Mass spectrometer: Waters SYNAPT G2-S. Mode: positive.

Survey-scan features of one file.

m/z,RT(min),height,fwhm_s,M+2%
517.346,22.78,5.0e2,34,-
359.240,22.78,5.0e2,24,-
746.563,22.78,4.3e2,37,-
335.340,22.78,4.3e2,58,-
706.501,22.78,4.1e2,86,-
848.768,22.78,4.0e2,66,-
256.263,22.78,3.9e2,95,-
709.129,22.78,3.6e2,29,-
571.268,22.78,3.6e2,25,-
832.682,22.86,1.0e3,103,-
439.200,22.86,7.9e2,49,-
325.211,22.86,6.4e2,122,-
664.466,22.86,5.5e2,78,-
407.335,22.86,5.1e2,86,-
808.733,22.86,4.8e2,32,-
811.587,22.86,4.7e2,41,-
180.102,22.86,3.8e2,32,-
401.263,22.92,7.9e2,37,-
691.488,22.92,6.7e2,41,-
745.539,22.92,6.3e2,37,-
709.447,22.92,6.3e2,98,-
143.036,22.92,5.2e2,110,-
652.405,22.92,4.7e2,49,-
591.383,22.92,4.6e2,83,-
614.188,22.92,4.3e2,37,-
786.588,23.00,9.5e2,66,-
129.139,23.00,5.7e2,34,-
272.197,23.00,5.2e2,103,-
403.361,23.00,4.7e2,20,-
732.538,23.00,4.5e2,37,-
551.326,23.00,4.5e2,107,-
400.982,23.00,4.0e2,25,-
430.245,23.00,3.8e2,37,-
787.600,23.06,9.5e2,49,-
561.368,23.06,6.7e2,69,-
733.539,23.06,6.5e2,34,-
345.166,23.06,6.0e2,139,-
270.315,23.06,5.3e2,79,-
761.562,23.06,5.2e2,78,-
774.599,23.06,4.2e2,36,-
389.250,23.06,3.9e2,41,-
170.137,23.14,7.8e2,184,-
747.554,23.14,7.8e2,36,-
818.658,23.14,6.3e2,29,-
285.139,23.14,5.1e2,66,-
340.393,23.14,5.1e2,282,-
701.392,23.14,5.1e2,37,-
287.124,23.14,4.7e2,24,-
762.567,23.14,4.6e2,58,-
811.598,23.20,8.5e2,78,-
829.679,23.20,8.2e2,53,-
547.358,23.20,7.3e2,161,-
309.213,23.20,6.1e2,61,-
665.451,23.20,5.9e2,32,-
794.719,23.20,4.7e2,41,-
315.178,23.20,4.7e2,24,-
226.143,23.20,4.7e2,32,-
228.102,23.20,3.9e2,44,-
335.166,23.20,3.7e2,46,-
762.226,23.26,1.2e3,25,-
841.676,23.26,7.0e2,41,-
835.579,23.26,5.3e2,90,-
810.753,23.26,4.6e2,32,-
696.438,23.26,4.6e2,57,-
355.215,23.26,4.4e2,32,-
415.251,23.34,7.3e2,115,-
804.605,23.34,5.8e2,61,-
846.656,23.34,5.3e2,25,-
365.277,23.34,4.8e2,110,-
711.207,23.34,4.8e2,78,-
388.392,23.40,1.4e3,336,-
720.518,23.40,6.0e2,168,-
759.570,23.40,5.3e2,29,-
709.440,23.40,5.3e2,61,-
223.179,23.40,4.6e2,32,-
750.554,23.40,4.5e2,32,-
328.211,23.40,4.3e2,66,-
686.435,23.40,4.0e2,34,-
221.138,23.40,3.8e2,25,-
476.303,23.48,6.9e2,46,-
719.517,23.48,6.7e2,62,-
691.490,23.48,5.8e2,32,-
567.326,23.48,5.6e2,176,-
372.657,23.48,5.4e2,147,-
679.444,23.48,5.2e2,17,-
709.124,23.48,4.9e2,17,-
840.655,23.48,4.4e2,29,-
323.127,23.48,4.0e2,37,-
460.476,23.48,4.0e2,37,-
520.137,23.48,3.4e2,42,-
629.312,23.54,1.0e3,164,-
842.656,23.54,7.8e2,49,-
212.164,23.54,6.5e2,184,-
635.410,23.54,6.2e2,128,-
459.277,23.54,6.1e2,74,-
773.577,23.54,5.3e2,74,-
468.579,23.54,5.3e2,44,-
759.561,23.62,8.7e2,119,-
437.308,23.62,8.3e2,20,-
410.284,23.62,8.0e2,49,-
278.953,23.62,6.5e2,49,-
603.524,23.62,6.0e2,74,-
831.634,23.62,5.6e2,46,-
388.252,23.62,5.2e2,91,-
359.239,23.62,4.4e2,46,-
614.479,23.62,4.2e2,32,-
789.635,23.68,1.3e3,73,-
788.610,23.68,9.2e2,34,-
787.613,23.68,8.6e2,41,-
357.062,23.68,7.5e2,37,-
348.184,23.68,5.4e2,66,-
734.523,23.68,5.1e2,29,-
112.112,23.68,5.1e2,41,-
774.587,23.68,5.1e2,29,-
244.786,23.68,4.1e2,53,-
832.669,23.74,9.1e2,36,-
732.535,23.74,7.3e2,91,-
326.966,23.74,6.9e2,54,-
813.597,23.74,6.6e2,81,-
517.349,23.74,6.5e2,46,-
733.543,23.74,6.5e2,44,-
188.175,23.74,6.3e2,62,-
731.519,23.74,6.1e2,53,-
365.133,23.74,5.9e2,70,-
718.518,23.74,5.4e2,29,-
213.240,23.74,5.1e2,95,-
363.310,23.74,5.1e2,81,-
840.627,23.74,4.8e2,24,-
437.231,23.74,4.3e2,34,-
261.196,23.74,3.5e2,20,-
844.670,23.82,9.4e2,29,-
803.633,23.82,8.3e2,41,-
430.241,23.82,6.6e2,41,-
761.600,23.82,6.1e2,91,-
542.259,23.82,5.0e2,29,-
441.320,23.82,5.0e2,25,-
678.469,23.82,4.6e2,49,-
332.211,23.82,3.8e2,42,-
787.604,23.88,1.2e3,49,-
731.121,23.88,1.2e3,46,-
746.550,23.88,6.6e2,61,-
213.847,23.88,6.3e2,37,-
705.490,23.88,5.6e2,58,-
692.486,23.88,5.1e2,37,-
345.141,23.88,4.3e2,91,-
504.104,23.96,6.1e2,24,-
668.605,23.96,5.9e2,29,-
561.371,23.96,5.7e2,58,-
733.531,23.96,5.6e2,42,-
813.644,23.96,5.1e2,49,-
749.513,23.96,4.4e2,29,-
655.375,23.96,4.3e2,32,-
677.471,24.02,7.0e2,37,-
734.533,24.02,6.1e2,53,-
805.652,24.02,5.5e2,74,-
762.563,24.02,5.4e2,37,-
665.419,24.10,1.0e3,201,-
813.621,24.10,8.9e2,42,-
815.660,24.10,8.0e2,25,-
824.761,24.10,6.6e2,44,-
822.752,24.10,5.8e2,112,-
719.527,24.10,5.4e2,41,-
539.160,24.10,5.2e2,20,-
818.654,24.10,4.7e2,49,-
805.422,24.16,5.9e2,32,-
790.628,24.16,5.5e2,41,-
290.173,24.16,4.8e2,58,-
709.124,24.16,4.3e2,29,-
278.108,24.16,4.1e2,49,-
432.281,24.22,5.7e2,20,-
833.684,24.22,5.3e2,29,-
796.735,24.22,4.4e2,42,-
370.385,24.30,4.7e2,66,-
811.583,24.36,8.3e2,66,-
782.157,24.36,7.2e2,78,-
631.115,24.36,6.6e2,25,-
830.657,24.36,6.5e2,29,-
280.190,24.36,5.9e2,112,-
366.407,24.36,4.5e2,29,-
175.145,24.36,4.0e2,22,-
416.038,24.44,7.1e2,29,-
120.102,24.44,4.5e2,61,-
284.132,24.50,6.9e2,34,-
838.607,24.50,5.7e2,42,-
238.179,24.50,4.7e2,29,-
427.388,24.50,4.5e2,16,-
839.629,24.58,9.8e2,32,-
775.606,24.58,6.8e2,29,-
774.585,24.58,5.9e2,24,-
747.555,24.58,5.3e2,61,-
120.982,24.64,5.4e2,41,-
439.170,24.64,5.2e2,66,-
761.567,24.70,7.9e2,49,-
